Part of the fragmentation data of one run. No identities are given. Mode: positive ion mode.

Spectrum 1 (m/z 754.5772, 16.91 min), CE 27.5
[
(86.096,3)
(184.073,100)
]

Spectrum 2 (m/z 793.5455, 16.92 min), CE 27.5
[
(67.054,3)
(81.070,3)
(86.096,6)
(91.054,3)
(95.085,3)
(184.073,100)
(185.077,31)
(186.078,20)
(651.527,2)
(652.528,9)
]

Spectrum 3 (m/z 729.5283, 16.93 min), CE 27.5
[
(86.096,3)
(184.073,100)
]

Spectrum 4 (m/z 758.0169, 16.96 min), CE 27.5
[
(86.096,4)
(184.073,100)
]

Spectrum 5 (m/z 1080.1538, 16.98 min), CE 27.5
[
(51.878,37)
(81.456,39)
(91.246,46)
(91.807,67)
(91.812,100)
(123.274,48)
(242.465,52)
(325.408,60)
(804.191,68)
]

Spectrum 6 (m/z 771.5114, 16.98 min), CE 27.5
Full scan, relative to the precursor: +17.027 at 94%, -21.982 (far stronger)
[
(67.054,3)
(81.070,3)
(86.096,3)
(95.085,4)
(109.101,3)
(184.073,44)
(185.076,3)
(195.003,100)
(577.518,10)
(599.500,3)
]

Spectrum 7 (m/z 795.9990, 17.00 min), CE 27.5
[
(86.096,12)
(162.955,17)
(184.073,100)
(185.077,6)
(186.078,9)
]

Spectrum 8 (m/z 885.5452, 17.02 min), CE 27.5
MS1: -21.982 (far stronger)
[
(81.070,4)
(86.096,5)
(95.085,4)
(184.073,100)
(185.076,4)
(265.008,4)
(283.018,95)
(603.530,11)
]

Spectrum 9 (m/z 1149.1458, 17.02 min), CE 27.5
[
(86.096,10)
(102.128,4)
(146.982,21)
(184.073,100)
(186.182,4)
(220.767,5)
(335.250,5)
(597.485,7)
(812.257,5)
(944.332,5)
]

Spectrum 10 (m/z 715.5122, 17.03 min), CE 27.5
[
(76.009,68)
(152.134,77)
(184.072,100)
(271.241,81)
(360.986,93)
(430.656,93)
(546.159,96)
(664.960,87)
]

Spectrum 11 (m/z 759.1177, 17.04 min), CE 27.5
[
(86.096,4)
(184.073,100)
(185.077,6)
]

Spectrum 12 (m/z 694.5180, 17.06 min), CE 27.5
[
(67.054,47)
(69.070,46)
(79.054,28)
(81.070,58)
(83.086,29)
(95.085,100)
(109.101,54)
(553.492,34)
(567.100,25)
]

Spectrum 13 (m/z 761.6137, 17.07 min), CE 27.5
[
(86.096,4)
(184.073,100)
(185.077,35)
(186.077,25)
(187.081,3)
]

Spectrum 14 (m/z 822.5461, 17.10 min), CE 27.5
[
(86.096,6)
(162.956,3)
(184.073,100)
(185.077,19)
(186.078,6)
]

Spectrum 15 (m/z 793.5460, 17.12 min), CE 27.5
[
(81.070,2)
(86.096,6)
(95.085,3)
(124.999,2)
(184.073,100)
(185.077,27)
(186.078,15)
(604.537,4)
(652.531,5)
]

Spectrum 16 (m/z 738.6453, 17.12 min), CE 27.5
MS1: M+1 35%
[
(86.096,4)
(184.073,100)
]

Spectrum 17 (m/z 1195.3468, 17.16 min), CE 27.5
[
(86.097,35)
(181.048,29)
(184.073,100)
(219.174,57)
(563.223,47)
(675.356,48)
(696.724,32)
(731.414,44)
(747.797,33)
(1141.506,34)
]

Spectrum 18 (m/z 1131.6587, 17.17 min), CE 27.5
[
(281.889,77)
(298.337,82)
(335.740,82)
(897.273,100)
]

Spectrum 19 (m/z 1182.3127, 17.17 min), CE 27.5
[
(184.073,100)
(337.737,27)
(352.999,22)
(470.456,24)
(654.391,29)
(954.987,25)
]

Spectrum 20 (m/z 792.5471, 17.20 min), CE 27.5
[
(86.096,4)
(184.073,100)
]

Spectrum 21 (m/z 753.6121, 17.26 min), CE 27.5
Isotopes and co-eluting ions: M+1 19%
[
(86.096,4)
(184.073,100)
]

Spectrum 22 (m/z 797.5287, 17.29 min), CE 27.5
[
(86.096,4)
(184.073,100)
(185.077,14)
(186.078,4)
(195.003,15)
]

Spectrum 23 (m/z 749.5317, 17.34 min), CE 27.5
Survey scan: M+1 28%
[
(67.054,3)
(71.086,3)
(81.070,4)
(83.085,3)
(86.096,4)
(95.085,6)
(97.101,3)
(109.101,3)
(184.073,100)
(577.518,14)
]

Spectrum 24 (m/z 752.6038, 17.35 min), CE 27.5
[
(86.096,3)
(184.073,100)
]

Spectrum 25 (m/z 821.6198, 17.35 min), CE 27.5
[
(67.054,2)
(86.096,5)
(88.039,2)
(184.073,100)
(185.077,23)
(186.078,11)
(338.303,2)
(339.309,2)
(385.273,4)
(386.277,4)
]

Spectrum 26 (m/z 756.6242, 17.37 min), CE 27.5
[
(86.096,4)
(184.073,100)
(185.077,30)
(186.077,22)
(187.081,3)
]

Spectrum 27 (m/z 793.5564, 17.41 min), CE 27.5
[
(86.096,4)
(184.073,100)
(185.077,12)
(604.537,2)
]

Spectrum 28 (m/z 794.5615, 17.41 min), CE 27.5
[
(86.096,5)
(184.073,100)
(185.077,22)
(186.078,7)
(605.540,2)
]

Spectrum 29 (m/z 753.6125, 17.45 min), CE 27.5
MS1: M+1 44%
[
(86.096,3)
(184.073,100)
]

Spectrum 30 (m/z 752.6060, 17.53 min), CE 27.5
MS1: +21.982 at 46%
[
(86.096,3)
(184.073,100)
]

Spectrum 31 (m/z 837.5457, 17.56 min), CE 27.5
[
(86.096,4)
(184.073,100)
(185.077,23)
(186.078,14)
(652.537,5)
]

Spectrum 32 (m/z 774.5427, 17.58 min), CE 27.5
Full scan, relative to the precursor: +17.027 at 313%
[
(67.054,5)
(81.070,7)
(93.070,5)
(95.085,7)
(184.073,100)
(185.077,19)
(186.078,7)
(385.273,12)
(387.289,9)
(603.534,4)
]

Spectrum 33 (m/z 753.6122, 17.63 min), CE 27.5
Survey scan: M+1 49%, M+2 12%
[
(86.096,3)
(184.073,100)
]

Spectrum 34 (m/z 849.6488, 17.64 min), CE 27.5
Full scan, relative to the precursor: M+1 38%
[
(60.081,3)
(81.070,3)
(93.070,3)
(95.086,3)
(102.128,100)
(184.073,29)
(185.077,3)
(279.267,2)
(364.260,6)
(385.273,20)
]

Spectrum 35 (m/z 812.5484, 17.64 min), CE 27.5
[
(86.096,5)
(184.073,100)
(185.077,21)
(186.077,8)
(341.304,2)
]

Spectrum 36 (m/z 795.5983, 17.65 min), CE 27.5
[
(86.096,4)
(184.073,100)
(185.077,11)
(186.078,7)
]

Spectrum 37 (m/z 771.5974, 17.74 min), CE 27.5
[
(86.096,3)
(120.966,7)
(164.008,8)
(184.073,100)
(185.077,13)
(186.077,8)
(630.493,6)
(728.470,4)
]

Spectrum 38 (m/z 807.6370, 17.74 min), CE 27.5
[
(86.096,4)
(184.073,100)
(185.077,3)
]

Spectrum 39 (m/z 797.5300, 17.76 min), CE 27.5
[
(86.096,4)
(120.966,2)
(164.008,3)
(184.073,100)
(185.077,14)
(186.078,4)
]

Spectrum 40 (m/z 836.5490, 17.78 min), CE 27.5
[
(86.096,4)
(184.073,100)
(185.077,11)
(186.078,3)
]

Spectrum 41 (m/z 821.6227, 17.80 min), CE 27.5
[
(86.096,4)
(184.073,100)
(185.077,10)
]

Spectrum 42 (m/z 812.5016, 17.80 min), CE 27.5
[
(86.096,4)
(184.073,100)
(185.077,18)
(186.078,5)
]

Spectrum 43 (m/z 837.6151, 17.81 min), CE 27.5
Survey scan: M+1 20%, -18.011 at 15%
[
(86.096,4)
(184.073,100)
(185.077,25)
(186.078,14)
(653.551,5)
]

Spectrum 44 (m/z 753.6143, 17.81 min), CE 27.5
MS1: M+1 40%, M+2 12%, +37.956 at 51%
[
(86.096,3)
(184.073,100)
]

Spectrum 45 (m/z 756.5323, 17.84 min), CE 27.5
[
(86.096,4)
(95.085,2)
(104.107,3)
(184.073,100)
(185.077,16)
(186.077,13)
(264.268,27)
(292.300,4)
(327.286,2)
(660.274,2)
]

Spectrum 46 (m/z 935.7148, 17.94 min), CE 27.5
[
(86.097,3)
(184.073,100)
(658.572,3)
]

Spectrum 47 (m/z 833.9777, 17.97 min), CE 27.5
[
(86.096,3)
(184.073,100)
]

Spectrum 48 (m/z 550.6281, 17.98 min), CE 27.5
[
(61.177,1)
(61.181,5)
(550.628,100)
]

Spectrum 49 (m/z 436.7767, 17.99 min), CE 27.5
[
(86.096,26)
(125.000,5)
(163.016,8)
(367.194,100)
(368.198,19)
]

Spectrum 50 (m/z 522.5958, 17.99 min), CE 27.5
[
(52.926,5)
(180.829,6)
(522.597,100)
]

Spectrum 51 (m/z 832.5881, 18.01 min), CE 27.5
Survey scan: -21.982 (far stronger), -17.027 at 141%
[
(86.096,15)
(146.982,31)
(184.073,100)
(299.061,4)
(355.070,4)
(627.532,5)
(649.516,21)
]

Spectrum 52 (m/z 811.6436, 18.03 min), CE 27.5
[
(86.096,4)
(184.073,100)
(185.077,12)
]

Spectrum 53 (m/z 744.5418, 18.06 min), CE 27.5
[
(86.096,3)
(184.073,100)
]

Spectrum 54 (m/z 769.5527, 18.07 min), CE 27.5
[
(67.054,3)
(81.070,4)
(86.096,4)
(93.070,3)
(95.086,4)
(121.101,3)
(184.073,100)
(185.077,11)
(627.530,3)
(628.536,18)
]

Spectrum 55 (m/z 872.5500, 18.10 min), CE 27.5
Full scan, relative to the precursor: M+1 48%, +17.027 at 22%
[
(86.096,65)
(162.955,100)
(184.073,5)
(651.535,6)
(689.487,6)
(813.482,14)
]

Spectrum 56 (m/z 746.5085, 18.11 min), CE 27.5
[
(86.096,4)
(120.966,3)
(164.008,4)
(184.073,100)
(185.077,20)
(186.077,6)
(605.488,2)
]

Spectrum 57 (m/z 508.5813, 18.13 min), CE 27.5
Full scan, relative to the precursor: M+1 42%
[
(56.506,1)
(56.509,4)
(508.581,100)
]

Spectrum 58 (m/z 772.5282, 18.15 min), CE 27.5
[
(86.096,4)
(162.955,2)
(164.008,2)
(184.073,100)
(185.077,10)
(186.077,3)
]

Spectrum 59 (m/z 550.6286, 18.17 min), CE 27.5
[
(61.177,2)
(61.181,4)
(550.628,100)
]

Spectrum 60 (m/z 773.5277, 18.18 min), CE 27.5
[
(86.096,5)
(120.966,5)
(162.956,4)
(164.008,6)
(184.073,100)
(185.077,16)
(186.078,4)
(385.273,9)
(390.276,4)
(632.509,3)
]

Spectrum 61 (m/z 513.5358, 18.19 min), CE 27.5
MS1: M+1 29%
[
(259.312,12)
(271.312,100)
(289.323,14)
]

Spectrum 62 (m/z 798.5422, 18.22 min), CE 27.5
[
(86.096,5)
(162.955,4)
(184.073,100)
]

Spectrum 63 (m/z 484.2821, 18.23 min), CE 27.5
[
(89.059,51)
(176.936,48)
(259.312,100)
(395.361,49)
]

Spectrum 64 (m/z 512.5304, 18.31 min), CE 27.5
[
(242.247,3)
(258.306,11)
(259.312,9)
(270.306,100)
(271.312,74)
(288.316,15)
(289.323,10)
]

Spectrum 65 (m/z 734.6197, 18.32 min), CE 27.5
[
(86.096,3)
(184.073,100)
]

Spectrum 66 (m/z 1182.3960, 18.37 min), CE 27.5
[
(200.066,82)
(256.256,72)
(270.835,77)
(309.277,93)
(451.981,86)
(625.488,93)
(1014.384,100)
]

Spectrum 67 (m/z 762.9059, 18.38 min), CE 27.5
[
(86.096,3)
(184.073,100)
(185.077,25)
(186.078,12)
]

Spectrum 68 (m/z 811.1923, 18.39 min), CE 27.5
[
(86.096,5)
(184.073,100)
(185.077,4)
]

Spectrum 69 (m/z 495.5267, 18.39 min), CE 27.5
[
(271.312,100)
(271.336,2)
]

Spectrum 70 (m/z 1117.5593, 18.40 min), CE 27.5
[
(53.121,50)
(63.383,46)
(67.130,49)
(83.485,55)
(91.808,100)
(91.813,70)
(175.058,50)
(231.687,61)
(493.962,61)
(960.733,72)
]

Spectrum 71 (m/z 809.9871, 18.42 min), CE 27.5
[
(86.096,4)
(184.073,100)
]

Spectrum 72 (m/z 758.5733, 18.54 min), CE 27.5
[
(86.096,4)
(184.073,100)
(185.077,10)
]

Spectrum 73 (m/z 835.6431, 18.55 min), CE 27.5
[
(86.096,4)
(184.073,100)
(185.077,5)
]

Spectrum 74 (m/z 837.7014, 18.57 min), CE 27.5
[
(86.096,4)
(184.073,100)
(185.077,12)
]

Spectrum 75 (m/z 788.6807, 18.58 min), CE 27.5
[
(86.096,4)
(184.073,100)
(185.077,25)
(186.078,9)
]

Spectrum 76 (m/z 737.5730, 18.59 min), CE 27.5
[
(86.096,4)
(184.073,100)
(185.077,37)
(186.077,28)
]

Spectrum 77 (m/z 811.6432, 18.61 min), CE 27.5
[
(86.096,4)
(184.073,100)
(185.077,12)
]

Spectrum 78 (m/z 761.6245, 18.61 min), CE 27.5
[
(86.096,3)
(184.073,100)
(185.077,13)
]

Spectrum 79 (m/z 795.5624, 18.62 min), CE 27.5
[
(57.070,3)
(71.086,3)
(81.070,4)
(86.096,5)
(91.054,3)
(95.085,4)
(184.073,100)
(185.077,10)
(653.542,4)
(654.545,12)
]

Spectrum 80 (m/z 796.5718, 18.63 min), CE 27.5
[
(57.070,2)
(71.086,2)
(81.070,2)
(86.096,4)
(95.085,3)
(184.073,100)
(185.077,19)
(186.078,6)
(654.544,2)
(655.551,6)
]

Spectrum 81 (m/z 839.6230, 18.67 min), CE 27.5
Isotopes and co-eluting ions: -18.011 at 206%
[
(86.096,5)
(184.073,100)
(185.077,24)
(186.078,14)
(655.563,4)
]

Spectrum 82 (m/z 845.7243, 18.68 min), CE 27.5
[
(86.096,4)
(184.073,100)
(185.077,12)
]

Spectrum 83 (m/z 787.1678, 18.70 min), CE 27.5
[
(86.096,4)
(184.073,100)
(185.077,5)
]

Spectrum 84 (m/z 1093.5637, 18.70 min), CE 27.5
[
(309.278,100)
(310.282,24)
]

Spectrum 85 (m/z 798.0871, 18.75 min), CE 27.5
[
(72.081,2)
(86.096,6)
(146.982,4)
(170.057,2)
(184.073,100)
(185.077,12)
(186.078,3)
]

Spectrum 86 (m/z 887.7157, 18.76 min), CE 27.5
[
(184.073,100)
]

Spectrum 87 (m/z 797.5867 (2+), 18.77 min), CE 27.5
[
(86.096,3)
(146.982,2)
(170.058,3)
(184.073,100)
(185.077,12)
(186.077,2)
(341.304,2)
(628.537,4)
]

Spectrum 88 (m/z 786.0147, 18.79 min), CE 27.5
[
(86.096,3)
(184.073,100)
]

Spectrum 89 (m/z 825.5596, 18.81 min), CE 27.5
[
(86.096,6)
(162.955,4)
(184.073,100)
(185.077,10)
]

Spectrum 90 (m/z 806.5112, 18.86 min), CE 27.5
[
(57.070,2)
(58.065,8)
(81.070,3)
(86.096,4)
(95.085,3)
(179.982,6)
(184.073,100)
(343.194,4)
(651.533,6)
(665.554,4)
]

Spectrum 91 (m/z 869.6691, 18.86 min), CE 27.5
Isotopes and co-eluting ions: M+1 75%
[
(60.081,3)
(71.086,2)
(95.085,3)
(102.128,100)
(184.073,4)
(341.304,16)
(627.533,18)
]

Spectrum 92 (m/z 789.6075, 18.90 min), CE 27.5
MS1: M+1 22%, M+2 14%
[
(86.096,5)
(120.966,3)
(164.008,4)
(184.073,100)
(185.077,31)
(186.077,21)
(187.081,3)
(649.516,6)
]

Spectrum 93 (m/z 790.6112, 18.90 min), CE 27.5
[
(95.085,7)
(120.966,33)
(164.008,48)
(184.073,100)
(185.077,11)
(186.077,11)
(341.305,9)
(605.550,18)
(627.534,9)
(649.516,51)
]

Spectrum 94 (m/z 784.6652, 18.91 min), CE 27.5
[
(86.096,3)
(184.073,100)
(185.077,4)
(252.268,4)
(264.268,42)
(282.279,4)
]

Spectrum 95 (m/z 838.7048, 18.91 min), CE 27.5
[
(86.096,4)
(184.073,100)
(185.077,21)
(186.077,8)
]

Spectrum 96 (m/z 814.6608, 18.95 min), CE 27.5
[
(86.096,4)
(184.073,100)
(185.077,22)
(186.077,8)
]

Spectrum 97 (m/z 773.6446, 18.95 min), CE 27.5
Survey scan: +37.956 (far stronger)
[
(86.096,3)
(184.073,100)
]

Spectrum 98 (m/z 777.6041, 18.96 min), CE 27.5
[
(67.054,4)
(81.070,4)
(86.096,3)
(93.070,3)
(95.085,4)
(184.073,100)
(185.077,14)
(186.078,9)
(387.288,7)
(388.292,8)
]

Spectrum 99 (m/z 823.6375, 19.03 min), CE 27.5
[
(86.096,4)
(184.073,100)
(185.077,8)
(186.077,2)
]

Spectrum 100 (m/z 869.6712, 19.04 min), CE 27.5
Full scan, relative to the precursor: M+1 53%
[
(60.081,4)
(81.070,2)
(95.085,3)
(102.128,100)
(184.073,6)
(203.178,2)
(341.304,15)
(627.533,18)
]

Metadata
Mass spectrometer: Thermo Q Exactive Orbitrap
This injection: method: positive mode; run type: pooled QC; genotype: WT; chromatography: Reversed phase; Imtakt Cadenza CD-C18 (150 x 2.1mm, 3um); sample source: Heart; material: Heart
Dataset: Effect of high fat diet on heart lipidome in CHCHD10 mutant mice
